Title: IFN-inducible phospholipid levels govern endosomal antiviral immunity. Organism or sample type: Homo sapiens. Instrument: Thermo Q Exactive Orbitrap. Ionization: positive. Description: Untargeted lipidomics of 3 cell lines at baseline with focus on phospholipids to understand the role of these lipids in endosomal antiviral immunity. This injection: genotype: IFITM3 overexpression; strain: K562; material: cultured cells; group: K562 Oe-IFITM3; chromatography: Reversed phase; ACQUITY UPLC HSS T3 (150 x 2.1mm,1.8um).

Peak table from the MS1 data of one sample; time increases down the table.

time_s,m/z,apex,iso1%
808,299.009,3.9e4,-
808,265.003,3.7e4,-
808,143.154,3.6e4,-
808,245.054,3.3e4,-
808,445.958,2.9e4,-
808,360.150,2.7e4,-
808,444.960,2.7e4,-
808,159.970,2.7e4,-
809,202.092,9.6e4,-
809,140.996,9.2e4,-
809,279.148,9.2e4,-
809,164.128,8.8e4,-
809,239.978,8.5e4,-
809,260.153,8.0e4,-
809,132.134,7.8e4,-
809,282.949,7.2e4,-
809,249.243,7.0e4,-
809,157.975,6.0e4,-
809,222.005,5.7e4,-
809,202.994,4.9e4,-
809,258.138,4.6e4,-
809,241.087,4.6e4,-
809,236.043,4.2e4,-
809,260.081,4.2e4,-
809,355.689,3.8e4,-
809,279.111,3.7e4,-
809,158.049,3.7e4,-
809,263.171,3.6e4,-
809,364.952,3.6e4,-
809,128.954,3.6e4,-
809,176.983,3.5e4,-
809,241.123,3.4e4,-
809,160.007,3.3e4,-
809,259.009,3.2e4,-
809,244.139,3.0e4,-
809,175.064,2.8e4,-
809,203.088,2.2e4,-
809,157.991,1.9e4,-
809,183.062,1.9e4,-
809,222.220,7.3e4,-
809,270.957,3.5e4,-
809,218.107,3.4e4,-
809,241.974,2.9e4,-
809,162.113,2.8e4,-
809,262.150,2.8e4,-
809,163.133,2.5e4,-
809,236.928,2.1e4,-
809,530.982,2.1e4,-
809,372.347,2.0e4,-
811,284.973,8.9e4,-
811,134.118,7.3e4,-
811,226.988,7.2e4,-
811,300.946,4.8e4,-
811,219.207,4.8e4,-
811,202.969,3.6e4,-
811,220.971,3.4e4,-
811,218.944,3.1e4,-
811,136.940,3.0e4,-
811,313.025,3.0e4,-
811,126.089,2.9e4,-
811,233.150,2.6e4,-
811,448.979,2.3e4,-
811,366.976,2.3e4,-
811,299.906,2.3e4,-
811,464.953,2.2e4,-
811,156.079,2.1e4,-
811,141.128,2.1e4,-
811,233.223,1.7e4,-
811,399.249,1.6e4,-
811,434.962,1.3e4,-
811,262.888,5.6e4,-
811,205.191,4.9e4,-
811,220.020,4.9e4,-
811,180.894,4.5e4,-
811,246.924,4.2e4,-
811,249.898,3.4e4,-
811,242.001,3.1e4,-
811,333.347,2.4e4,-
811,221.237,2.2e4,-
811,191.175,1.9e4,-
811,126.092,1.5e4,-
811,212.201,1.4e4,-
812,284.870,6.5e4,-
812,155.161,2.8e4,-
812,720.554,1.3e4,-
812,404.819,1.3e4,-
812,242.962,1.2e4,-
812,791.561,1.2e4,-
812,313.274,1.1e4,-
812,722.503,8.8e3,-
813,144.928,5.0e4,-
813,319.896,2.3e4,-
813,328.927,2.2e4,-
813,292.960,1.9e4,-
813,292.876,1.8e4,-
813,422.885,8.3e3,-
814,204.913,7.4e4,-
814,306.852,6.7e4,-
814,270.885,4.4e4,-
814,310.877,3.4e4,-
814,352.888,1.5e4,-
814,210.957,1.3e4,-
814,346.844,1.2e4,-
814,355.862,1.1e4,-
814,382.837,9.9e3,-
814,176.165,9.7e3,-
814,368.919,9.1e3,-
814,392.880,7.7e3,-
814,154.120,4.7e4,-
814,593.942,2.8e4,-
814,266.244,2.4e4,-
814,250.949,2.3e4,-
814,376.849,1.6e4,-
814,210.135,1.4e4,-
814,421.271,1.3e4,-
814,402.883,1.2e4,-
814,231.218,1.2e4,-
814,356.914,1.1e4,-
814,245.234,1.1e4,-
814,326.820,1.1e4,-
814,304.839,1.1e4,-
814,359.888,1.1e4,-
814,163.148,1.0e4,-
814,718.537,9.6e3,-
814,744.552,8.4e3,-
814,146.159,8.1e3,-
814,266.892,7.6e3,-
814,160.112,7.5e3,-
814,179.155,7.5e3,-
814,270.243,7.1e3,-
816,168.946,5.4e4,-
816,316.921,3.5e4,-
816,238.213,2.2e4,-
816,202.228,2.0e4,-
816,790.559,1.9e4,-
816,164.119,9.7e3,-
816,160.145,9.6e3,-
816,742.536,8.0e3,-
816,277.216,6.4e3,-
816,274.910,9.3e4,-
816,184.889,5.3e4,-
816,252.228,4.0e4,-
816,380.875,1.5e4,-
816,290.853,1.5e4,-
816,141.134,1.3e4,-
816,296.918,1.3e4,-
816,234.218,1.2e4,-
816,198.160,1.1e4,-
816,332.952,9.8e3,-
816,147.162,9.1e3,-
816,526.314,8.7e3,-
816,692.522,8.3e3,-
816,176.119,7.4e3,-
816,486.865,7.3e3,-
816,230.854,6.6e3,-
817,213.208,6.5e4,14
817,129.139,6.0e4,-
817,340.883,4.1e4,-
817,184.181,2.5e4,-
817,162.907,2.3e4,-
817,224.882,2.3e4,-
817,318.901,1.7e4,-
817,216.207,9.6e3,-
817,356.856,8.5e3,-
817,424.864,8.3e3,-
817,330.846,8.0e3,-
817,202.192,6.1e3,-
818,218.187,2.4e4,-
818,178.986,1.1e4,-
818,156.949,1.1e4,-
818,446.847,1.1e4,-
818,302.905,9.1e3,-
818,228.038,6.4e3,-
818,196.941,5.8e3,-
819,230.917,1.7e4,-
819,162.160,1.5e4,-
819,340.081,1.1e4,-
819,164.971,9.7e3,-
819,193.002,6.8e3,-
819,226.217,6.4e3,-
819,244.918,5.9e3,-
820,144.982,4.6e4,-
820,218.223,3.3e4,-
820,248.082,1.6e4,-
820,232.087,1.6e4,-
820,206.056,1.5e4,-
820,250.892,1.4e4,-
820,278.166,1.4e4,-
820,290.885,1.3e4,-
820,294.160,1.2e4,-
820,284.880,1.0e4,-
820,132.181,9.8e3,-
820,142.027,9.0e3,-
820,204.207,8.1e3,-
820,207.973,7.7e3,-
820,208.935,7.2e3,-
820,306.861,7.2e3,-
820,221.071,7.1e3,-
820,186.953,6.6e3,-
821,242.908,2.1e4,-
